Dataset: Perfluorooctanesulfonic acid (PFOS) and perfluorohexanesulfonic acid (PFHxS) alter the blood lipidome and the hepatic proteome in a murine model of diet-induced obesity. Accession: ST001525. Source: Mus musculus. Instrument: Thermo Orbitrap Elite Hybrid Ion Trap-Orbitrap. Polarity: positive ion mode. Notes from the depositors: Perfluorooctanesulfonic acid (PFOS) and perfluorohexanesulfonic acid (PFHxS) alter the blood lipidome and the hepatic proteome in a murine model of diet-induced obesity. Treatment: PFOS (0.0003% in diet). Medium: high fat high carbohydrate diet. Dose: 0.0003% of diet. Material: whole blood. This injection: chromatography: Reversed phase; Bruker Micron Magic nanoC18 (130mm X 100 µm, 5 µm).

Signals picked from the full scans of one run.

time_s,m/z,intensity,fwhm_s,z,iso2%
2841,355.372,3.3e3,20,-,-
2841,355.498,3.2e3,16,-,-
2841,708.199,3.0e3,41,-,-
2841,354.802,2.7e3,33,-,-
2841,354.747,2.5e3,61,-,-
2841,430.658,2.5e3,41,-,-
2841,355.523,2.2e3,69,-,-
2844,429.564,5.9e3,62,-,-
2844,428.466,5.7e3,45,-,-
2844,428.387,4.1e3,58,3,-
2844,428.475,3.7e3,57,-,-
2844,428.686,3.5e3,41,-,-
2844,355.429,3.4e3,53,-,-
2844,354.640,3.3e3,24,-,-
2844,450.096,3.2e3,62,-,-
2844,355.598,3.2e3,70,-,-
2844,428.365,3.1e3,32,-,-
2844,354.619,2.9e3,49,-,-
2844,354.579,2.8e3,24,-,-
2844,641.087,2.7e3,41,-,-
2844,355.394,2.1e3,36,-,-
2848,428.618,4.6e3,66,-,-
2848,429.550,4.6e3,53,-,-
2848,429.509,4.1e3,32,-,-
2848,355.418,2.5e3,49,-,-
2852,429.615,5.1e3,41,-,-
2852,429.742,2.7e3,41,-,-
2852,428.626,2.6e3,45,-,-
2856,428.553,4.0e3,28,-,-
2856,677.174,4.0e3,25,-,-
2856,726.212,3.1e3,58,-,-
2856,411.097,2.9e3,83,-,-
2856,1240.573,2.7e3,33,-,-
2860,416.073,5.7e3,20,-,-
2860,411.133,4.9e3,62,-,-
2860,429.592,4.5e3,74,-,-
2860,428.503,4.1e3,79,-,-
2860,473.023,3.1e3,66,-,-
2860,803.179,3.0e3,29,-,-
2860,429.676,2.9e3,70,-,-
